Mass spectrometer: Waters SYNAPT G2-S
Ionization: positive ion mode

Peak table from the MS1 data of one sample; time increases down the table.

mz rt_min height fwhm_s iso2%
133.078 6.17 2.0e2 5 -
161.090 6.17 2.0e2 4 -
109.962 6.17 1.3e2 7 -
192.944 6.18 3.3e2 6 -
154.977 6.18 1.7e2 8 -
245.132 6.18 1.3e2 5 -
208.941 6.18 1.3e2 8 -
232.120 6.18 1.1e2 6 -
372.266 6.19 2.2e2 6 -
177.121 6.19 2.0e2 5 -
261.130 6.19 2.0e2 11 -
151.916 6.19 1.8e2 9 -
144.976 6.19 1.4e2 12 -
211.091 6.19 8.9e1 4 -
365.161 6.20 4.2e2 4 -
197.122 6.20 2.2e2 3 -
201.882 6.20 1.9e2 8 -
429.247 6.21 2.0e2 12 -
284.292 6.21 1.8e2 4 -
172.128 6.21 1.6e2 3 -
138.957 6.21 1.4e2 5 -
222.124 6.21 1.3e2 12 -
122.090 6.21 1.1e2 4 -
220.933 6.21 9.7e1 4 -
125.979 6.22 2.7e2 13 -
199.174 6.22 1.4e2 3 -
201.105 6.23 2.9e2 2 -
138.985 6.23 2.1e2 4 -
320.209 6.23 1.9e2 5 -
182.187 6.23 9.6e1 4 -
111.085 6.23 1.2e2 6 -
179.062 6.23 7.9e1 5 -
116.969 6.24 2.4e2 13 -
219.894 6.24 1.4e2 8 -
152.974 6.24 1.2e2 13 -
227.086 6.24 1.2e2 7 -
258.884 6.24 1.2e2 7 -
239.086 6.24 1.1e2 13 -
118.018 6.24 7.6e1 4 -
317.052 6.25 2.2e2 4 -
279.865 6.25 1.4e2 3 -
131.943 6.25 1.1e2 3 -
181.925 6.25 1.1e2 4 -
384.270 6.25 8.8e1 4 -
140.997 6.26 1.3e2 12 -
115.957 6.26 1.1e2 4 -
149.017 6.26 4.0e2 2 -
229.139 6.26 1.9e2 4 -
261.132 6.26 1.8e2 4 -
367.267 6.26 1.8e2 5 -
157.997 6.26 1.5e2 17 -
192.944 6.27 2.2e2 6 -
257.097 6.27 1.8e2 10 -
204.113 6.27 1.6e2 8 -
363.163 6.27 1.1e2 6 -
171.144 6.28 3.7e2 3 -
114.960 6.28 2.4e2 2 -
167.912 6.28 1.2e2 3 -
99.961 6.28 1.1e2 8 -
181.078 6.28 9.6e1 4 -
97.954 6.28 7.5e1 5 -
135.074 6.29 1.6e2 4 -
309.938 6.29 1.6e2 3 -
177.123 6.29 1.5e2 8 -
139.956 6.29 1.4e2 6 -
288.923 6.29 1.3e2 6 -
131.923 6.29 3.0e2 4 -
259.114 6.29 1.4e2 3 -
179.058 6.29 1.3e2 14 -
209.977 6.30 2.0e2 3 -
208.939 6.30 1.9e2 6 -
192.153 6.31 2.6e2 4 -
103.948 6.31 1.9e2 8 -
191.936 6.35 2.9e2 4 -
138.984 6.35 1.7e2 8 -
158.954 6.35 1.7e2 6 -
187.121 6.35 1.2e2 8 -
140.982 6.35 7.0e1 4 -
194.113 6.35 3.8e2 21 -
100.949 6.35 3.2e2 6 -
172.128 6.35 1.7e2 4 -
201.882 6.35 1.6e2 6 -
137.958 6.36 2.6e2 8 -
201.143 6.36 1.0e2 6 -
216.123 6.37 1.9e2 4 -
118.080 6.37 1.5e2 3 -
414.275 6.37 1.1e2 6 -
102.947 6.37 6.5e1 12 -
130.001 6.38 1.7e2 10 -
133.058 6.38 8.0e1 3 -
261.128 6.39 2.1e2 8 -
245.134 6.39 2.0e2 11 -
429.248 6.39 1.8e2 4 -
219.050 6.40 2.8e2 3 -
88.974 6.40 1.1e2 14 -
279.867 6.40 1.1e2 7 -
174.179 6.40 1.0e2 7 -
309.941 6.40 9.9e1 3 -
233.066 6.40 8.5e1 5 -
219.893 6.40 8.2e1 3 -
229.135 6.40 2.2e2 4 -
122.054 6.40 1.5e2 7 -
218.922 6.40 1.1e2 4 -
214.912 6.41 3.5e2 5 -
214.110 6.41 2.8e2 7 -
125.981 6.41 2.5e2 3 -
115.955 6.41 7.8e1 4 -
179.986 6.41 6.0e1 4 -
268.905 6.42 1.7e2 11 -
179.062 6.42 1.4e2 7 -
117.928 6.42 1.1e2 2 -
136.923 6.43 2.5e2 2 -
145.029 6.43 1.4e2 6 -
140.991 6.43 1.4e2 5 -
115.000 6.43 1.1e2 14 -
101.932 6.43 1.1e2 21 -
151.917 6.44 3.2e2 7 -
116.970 6.44 2.3e2 5 -
156.957 6.44 2.1e2 6 -
259.111 6.44 1.4e2 3 -
177.943 6.44 1.2e2 21 -
161.006 6.45 2.8e2 12 -
171.094 6.47 4.1e2 9 -
245.892 6.47 2.0e2 10 -
137.036 6.47 1.9e2 7 -
209.978 6.47 1.6e2 5 -
174.145 6.48 3.6e2 7 -
413.272 6.48 3.3e2 6 -
416.291 6.48 3.2e2 9 -
197.122 6.48 1.3e2 7 -
190.927 6.50 4.0e2 4 -
97.955 6.50 1.5e2 8 -
233.072 6.50 1.4e2 6 -
181.078 6.50 6.2e1 8 -
174.180 6.51 3.0e2 8 -
171.145 6.51 2.9e2 8 -
192.935 6.51 1.1e2 12 -
135.985 6.51 9.4e1 11 -
183.108 6.55 3.4e2 17 -
131.944 6.55 2.4e2 5 -
279.862 6.55 1.8e2 13 -
293.109 6.55 1.0e2 11 -
100.925 6.55 8.1e1 16 -
158.091 6.57 3.8e2 6 -
181.981 6.57 2.2e2 9 -
144.075 6.57 1.9e2 17 -
131.923 6.57 1.8e2 8 -
181.102 6.57 1.7e2 29 -
245.135 6.57 1.7e2 13 -
163.034 6.57 1.3e2 9 -
190.930 6.58 3.7e2 16 -
317.052 6.58 1.1e2 15 -
177.121 6.58 8.1e1 6 -
229.138 6.59 3.1e2 5 -
167.912 6.61 1.9e2 9 -
145.029 6.61 1.8e2 8 -
307.860 6.61 8.7e1 8 -
199.178 6.61 8.5e1 7 -
125.054 6.61 6.5e1 7 -
172.972 6.62 2.2e2 10 -
284.237 6.62 2.2e2 6 -
197.124 6.62 2.0e2 4 -
231.095 6.63 4.0e2 12 -
229.102 6.64 2.3e2 5 -
92.959 6.64 1.1e2 13 -
199.145 6.65 3.4e2 13 -
144.976 6.65 2.1e2 15 -
236.164 6.65 9.9e1 12 -
99.962 6.68 1.7e2 17 -
184.880 6.68 1.1e2 15 -
115.957 6.68 9.7e1 16 -
231.087 6.69 1.6e2 16 -
218.925 6.69 1.6e2 19 -
309.938 6.69 1.0e2 12 -
149.017 6.70 3.8e2 5 -
156.036 6.70 3.5e2 20 -
281.094 6.70 1.5e2 7 -
136.914 6.70 1.0e2 10 -
191.937 6.73 4.3e2 7 -
230.887 6.73 2.6e2 26 -
275.145 6.73 2.5e2 15 -
136.924 6.73 1.8e2 13 -
289.163 6.73 1.5e2 7 -
222.955 6.73 1.3e2 11 -
195.115 6.73 1.3e2 10 -
250.951 6.73 1.2e2 10 -
126.981 6.73 1.1e2 9 -
229.137 6.76 2.3e2 9 -
204.111 6.76 1.7e2 9 -
130.002 6.76 1.4e2 12 -
257.096 6.76 1.3e2 7 -
219.170 6.76 1.1e2 10 -
117.929 6.76 9.5e1 13 -
231.116 6.78 2.2e2 8 -
453.216 6.78 2.0e2 6 -
140.958 6.78 1.7e2 8 -
284.293 6.78 1.3e2 10 -
124.950 6.78 1.3e2 21 -
222.958 6.78 1.0e2 8 -
172.128 6.79 1.9e2 10 -
